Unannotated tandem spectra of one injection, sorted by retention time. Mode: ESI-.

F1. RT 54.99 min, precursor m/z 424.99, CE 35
230.99 14
283.40 11
293.21 18
295.27 15
362.38 22
369.41 17
379.27 29
386.46 20
388.37 19
389.17 80
389.96 15
405.13 17
407.18 100
407.99 20

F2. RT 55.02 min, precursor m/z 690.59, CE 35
212.35 40
328.07 48
471.38 41
513.22 28
528.55 23
564.09 34
582.04 26
594.29 67
623.46 50
627.20 100
643.98 98
646.14 69
658.47 51
672.93 27

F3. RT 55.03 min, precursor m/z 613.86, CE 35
360.23 11
444.14 15
481.11 26
517.03 13
545.32 22
550.38 10
556.95 16
567.36 43
569.67 17
575.81 13
582.43 26
595.52 100
603.95 14
613.47 24

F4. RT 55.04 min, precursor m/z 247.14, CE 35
229.11 100
231.17 5

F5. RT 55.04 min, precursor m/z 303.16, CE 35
241.19 3
267.24 12
269.35 4
285.17 100

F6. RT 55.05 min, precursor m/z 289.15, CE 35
253.22 21
271.22 100

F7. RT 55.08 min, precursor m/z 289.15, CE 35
245.08 4
253.12 20
271.19 100
273.18 3

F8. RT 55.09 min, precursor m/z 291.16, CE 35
163.04 3
178.95 4
212.91 5
229.15 12
245.10 11
247.10 14
249.08 3
255.18 10
272.20 5
273.22 100

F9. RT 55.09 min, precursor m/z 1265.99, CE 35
1006.07 78
1105.74 100
1106.45 36
1204.31 10
1219.52 12

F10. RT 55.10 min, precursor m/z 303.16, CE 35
241.27 4
257.15 3
259.10 3
267.39 4
285.18 100

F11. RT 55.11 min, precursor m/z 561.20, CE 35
399.14 31
445.00 50
493.19 35
499.39 28
503.79 25
514.75 100
525.97 26
532.85 47
539.40 26
542.46 43
543.09 68
543.78 23
551.60 31
552.70 79

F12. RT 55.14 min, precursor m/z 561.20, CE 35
346.28 9
379.13 17
457.88 9
473.06 9
492.88 11
493.61 15
498.66 18
514.79 100
515.92 8
516.95 11
539.00 11
539.80 12
543.26 81
546.89 12

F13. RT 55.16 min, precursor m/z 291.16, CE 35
229.31 5
245.20 4
247.07 5
254.16 5
255.23 15
273.11 100

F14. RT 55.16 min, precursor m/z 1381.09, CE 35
1274.65 83
1342.99 100

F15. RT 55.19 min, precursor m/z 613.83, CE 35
379.20 14
380.05 19
517.99 17
541.33 24
553.28 23
563.16 60
567.67 100
569.76 23
573.04 13
577.32 45
595.76 35
596.67 13
599.87 12
606.72 41

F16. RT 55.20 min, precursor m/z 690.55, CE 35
504.23 88
541.78 79
591.26 45
592.02 91
616.25 40
645.14 77
654.13 75
654.84 35
659.02 81
669.08 90
671.30 78
671.96 100
674.25 36
680.69 31

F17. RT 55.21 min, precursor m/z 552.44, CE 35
296.01 21
302.23 32
356.96 27
404.98 44
434.83 27
455.89 83
467.70 26
480.94 24
489.04 34
505.85 65
507.45 33
516.07 100
524.45 24
533.93 100

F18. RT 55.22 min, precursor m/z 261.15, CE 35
215.08 5
217.10 5
243.12 100

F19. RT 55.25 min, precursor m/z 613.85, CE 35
188.86 14
319.34 16
386.31 20
424.09 29
442.67 15
461.21 36
524.01 16
528.90 22
564.98 21
567.63 47
570.44 22
576.22 13
590.68 38
595.37 100

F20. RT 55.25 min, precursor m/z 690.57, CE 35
306.94 28
477.85 20
594.88 30
628.81 26
630.93 100
643.84 81
644.75 34
645.65 87
654.02 88
662.06 50
671.97 64
680.87 47
681.76 94
690.55 46

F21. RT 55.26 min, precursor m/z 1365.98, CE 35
1206.04 100

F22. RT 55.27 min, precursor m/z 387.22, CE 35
129.17 7
271.42 6
301.01 7
317.53 17
329.01 9
341.24 84
343.30 32
344.16 7
344.96 26
350.52 7
351.57 41
352.23 22
355.16 13
369.24 100

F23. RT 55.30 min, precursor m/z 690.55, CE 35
360.14 20
380.45 52
452.58 31
544.15 33
567.15 25
601.19 20
602.09 18
606.05 16
608.88 26
618.48 21
644.15 80
654.51 43
656.33 18
672.33 100

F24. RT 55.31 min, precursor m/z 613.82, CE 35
327.83 28
391.21 44
426.99 32
521.45 27
527.87 25
529.76 29
555.18 61
567.15 55
568.04 38
577.09 64
577.90 39
578.56 100
582.56 34
595.14 85

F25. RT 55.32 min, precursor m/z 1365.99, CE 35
946.34 6
1052.51 14
1093.74 11
1105.76 19
1329.86 38
1342.12 100

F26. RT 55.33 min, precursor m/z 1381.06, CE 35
1357.51 100

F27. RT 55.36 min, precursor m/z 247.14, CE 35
229.11 100

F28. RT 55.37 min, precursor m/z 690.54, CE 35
297.89 27
388.10 26
442.51 49
524.81 15
600.99 33
616.06 15
622.31 55
644.90 29
646.75 30
648.72 20
663.11 23
671.76 100
673.12 69
690.42 29

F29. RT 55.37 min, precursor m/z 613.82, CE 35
271.11 9
421.15 11
443.07 9
481.95 12
517.21 11
525.07 10
540.79 13
550.12 21
551.90 14
567.62 19
591.45 29
595.65 100
604.51 10
613.75 13

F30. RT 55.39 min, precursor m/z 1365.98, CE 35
1271.98 100

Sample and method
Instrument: LTQ-FT (Thermo Fisher Scientific)
Sample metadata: a blank or control run
Title: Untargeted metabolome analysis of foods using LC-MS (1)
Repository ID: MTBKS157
